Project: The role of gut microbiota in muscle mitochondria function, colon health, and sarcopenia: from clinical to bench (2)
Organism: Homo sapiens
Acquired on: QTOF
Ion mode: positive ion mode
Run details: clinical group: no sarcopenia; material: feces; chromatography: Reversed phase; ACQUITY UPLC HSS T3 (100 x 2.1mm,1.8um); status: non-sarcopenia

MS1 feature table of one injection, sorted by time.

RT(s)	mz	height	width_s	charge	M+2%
322	547.3	1.1e3	6	1	-
322	448.3	8.6e2	4	-	-
322	571.3	1.7e3	4	1	-
322	607.3	6.5e2	7	-	-
322	94.0	3.7e2	25	-	-
323	193.1	3.5e2	7	-	-
324	298.1	1.1e3	3	-	-
324	296.1	9.9e2	3	-	-
324	292.2	4.0e2	2	-	-
325	216.2	5.7e2	2	-	-
325	425.3	3.4e2	5	-	-
325	309.2	7.8e2	9	-	-
325	291.3	7.0e2	3	-	-
325	345.2	5.0e2	3	-	-
325	327.2	4.0e2	4	-	-
325	207.2	3.2e2	4	-	-
326	100.0	4.0e2	7	-	-
326	547.4	2.9e2	3	-	-
326	181.1	2.9e2	5	-	-
327	265.2	7.1e2	21	-	-
327	95.1	3.8e2	4	-	-
327	81.1	6.6e2	20	-	-
327	401.2	4.1e2	3	-	-
328	267.2	6.9e2	30	-	-
328	291.2	2.8e2	4	-	-
328	279.2	4.3e2	18	-	-
328	383.2	3.2e2	5	-	-
328	281.2	3.2e2	2	-	-
329	579.4	1.6e3	9	1	-
329	385.3	1.1e3	3	-	-
329	334.3	7.4e2	3	-	-
329	309.2	5.8e2	8	-	-
329	378.2	2.9e2	13	-	-
330	397.1	4.5e2	4	-	-
331	477.1	6.6e2	3	-	-
331	463.1	1.3e3	3	-	-
331	235.1	6.9e2	5	-	-
331	901.3	6.2e2	2	-	-
331	393.1	3.7e2	2	-	-
332	299.1	7.1e2	3	-	-
333	395.2	6.4e2	2	-	-
333	307.2	6.1e2	14	-	-
334	425.3	5.2e2	16	-	-
334	377.2	8.6e2	5	-	-
334	265.2	8.1e2	3	-	-
334	187.1	2.8e2	7	-	-
335	251.1	5.7e2	9	-	-
335	437.1	3.7e2	2	-	-
335	207.1	2.8e2	8	-	-
335	211.1	6.9e2	4	-	-
335	251.1	4.8e2	7	-	-
335	241.1	4.7e2	4	-	-
336	223.1	1.3e3	3	-	-
336	347.2	4.4e2	59	-	-
336	95.1	4.3e2	10	-	-
336	391.2	3.7e2	4	-	-
336	83.0	3.3e2	6	-	-
336	159.0	5.9e2	8	-	-
336	253.1	3.3e2	7	-	-
337	720.3	1.6e3	4	1	-
337	722.3	5.2e2	4	-	-
337	321.2	3.4e2	7	-	-
337	590.2	1.4e3	44	-	-
337	267.2	7.6e2	24	-	-
337	309.2	5.4e2	4	-	-
337	418.2	4.9e2	4	-	-
337	264.2	4.1e2	3	-	-
337	407.3	3.6e2	9	-	-
337	385.3	3.4e2	3	-	-
338	295.2	6.2e2	11	-	-
338	111.0	3.8e2	2	-	-
338	207.2	3.3e2	4	-	-
338	100.0	3.2e2	6	-	-
338	93.1	4.1e2	3	-	-
339	130.0	9.1e2	4	-	-
339	347.2	7.4e2	2	-	-
339	311.2	6.7e2	3	-	-
339	307.2	5.7e2	11	-	-
339	293.2	4.7e2	4	-	-
339	223.2	3.5e2	6	-	-
339	457.2	6.9e2	3	-	-
339	591.3	6.1e2	31	-	-
339	239.2	5.7e2	54	-	-
339	279.2	5.4e2	33	-	-
339	159.0	5.1e2	39	-	-
339	351.2	5.1e2	10	-	-
339	235.1	3.9e2	19	-	-
339	625.4	3.0e2	5	-	-
339	353.2	2.9e2	2	-	-
339	187.1	2.7e2	10	-	-
339	108.0	2.6e2	7	-	-
340	387.1	1.2e3	4	-	-
340	265.2	7.6e2	5	-	-
340	435.2	5.1e2	2	-	-
340	81.1	5.0e2	11	-	-
340	251.2	4.1e2	21	-	-
340	113.1	3.4e2	5	-	-
340	247.2	2.9e2	6	-	-
341	405.1	1.6e3	3	-	-
341	407.3	4.0e2	9	-	-
341	295.2	3.1e2	11	-	-
341	580.4	2.8e2	7	-	-
342	395.1	1.3e3	3	-	-
342	398.3	1.3e3	3	1	-
342	355.2	6.0e2	3	-	-
342	373.2	5.9e2	3	-	-
342	383.2	3.2e2	10	-	-
343	329.1	4.6e2	2	-	-
343	207.1	2.6e2	5	-	-
343	100.0	2.9e2	6	-	-
343	335.2	2.8e2	6	-	-
344	383.3	5.3e2	2	-	-
344	604.3	3.8e2	5	-	-
344	265.2	9.1e2	5	-	-
344	225.2	3.5e2	21	-	-
345	204.1	8.4e2	3	-	-
345	309.2	5.9e2	9	-	-
345	220.1	4.1e2	2	-	-
345	300.2	4.1e2	44	-	-
345	130.2	3.4e2	19	-	-
345	389.1	3.0e2	2	-	-
345	223.2	3.3e2	6	-	-
346	420.3	1.4e3	3	1	-
347	223.2	3.9e2	6	-	-
347	209.2	7.7e2	50	-	-
347	309.2	5.7e2	4	-	-
347	241.1	3.2e2	6	-	-
348	323.2	8.1e2	43	-	-
348	420.2	5.3e2	26	-	-
348	378.2	3.9e2	37	-	-
348	81.1	4.6e2	2	-	-
348	281.2	4.4e2	37	-	-
348	529.9	3.6e2	11	-	-
348	213.1	2.8e2	5	-	-
348	83.0	2.6e2	3	-	-
349	227.2	7.4e2	25	-	-
349	329.1	4.1e2	2	-	-
349	436.2	3.9e2	2	-	-
349	247.2	3.4e2	21	-	-
349	395.1	1.5e3	3	1	-
349	355.2	1.2e3	3	-	-
349	373.2	1.1e3	3	-	-
350	382.2	1.8e3	3	-	-
350	295.2	6.3e2	7	-	-
350	249.1	6.0e2	45	-	-
350	307.2	5.5e2	25	-	-
350	604.3	3.0e2	5	-	-
350	127.1	2.8e2	5	-	-
351	283.2	6.3e2	31	-	-
351	353.2	3.9e2	14	-	-
351	229.1	2.5e2	3	-	-
352	241.2	4.3e2	5	-	-
353	497.3	8.2e2	4	-	-
353	339.0	4.7e2	57	-	-
353	491.3	2.6e2	2	-	-
354	257.0	1.5e3	51	-	-
354	301.1	3.4e2	3	-	-
354	336.2	2.5e2	5	-	-
354	265.2	1.0e3	6	-	-
354	187.1	2.5e2	8	-	-
355	95.1	4.4e2	4	-	-
355	279.2	3.7e2	3	-	-
355	235.1	3.2e2	5	-	-
355	321.2	2.7e2	4	-	-
355	158.0	2.9e2	5	-	-
356	305.2	7.4e2	40	-	-
356	213.1	4.0e2	7	-	-
356	83.0	3.1e2	6	-	-
356	309.2	4.9e2	4	-	-
356	81.0	3.8e2	3	-	-
357	241.1	4.6e2	5	-	-
357	223.2	4.3e2	7	-	-
357	380.1	3.7e2	2	-	-
357	259.1	3.6e2	2	-	-
358	743.3	6.4e2	4	-	-
358	267.2	5.0e2	14	-	-
358	611.3	3.0e2	4	-	-
358	295.2	8.8e2	11	-	-
358	207.1	2.8e2	3	-	-
359	325.2	6.9e2	7	-	-
359	455.1	4.0e2	2	-	-
359	225.2	2.8e2	7	-	-
359	453.1	1.1e3	4	-	-
359	265.2	8.8e2	2	-	-
359	309.2	5.3e2	5	-	-
359	253.2	2.8e2	8	-	-
360	336.2	6.5e2	2	-	-
360	81.1	4.5e2	7	-	-
360	237.1	2.7e2	4	-	-
360	318.2	5.8e2	32	-	-
360	321.2	2.8e2	4	-	-
361	214.2	5.1e2	8	-	-
361	108.0	2.9e2	6	-	-
361	416.4	8.6e2	3	-	-
362	298.3	1.0e3	3	-	-
362	383.2	2.8e2	8	-	-
362	265.2	9.1e2	4	-	-
362	229.1	2.9e2	10	-	-
363	355.2	7.4e2	5	-	-
363	397.2	6.9e2	3	-	-
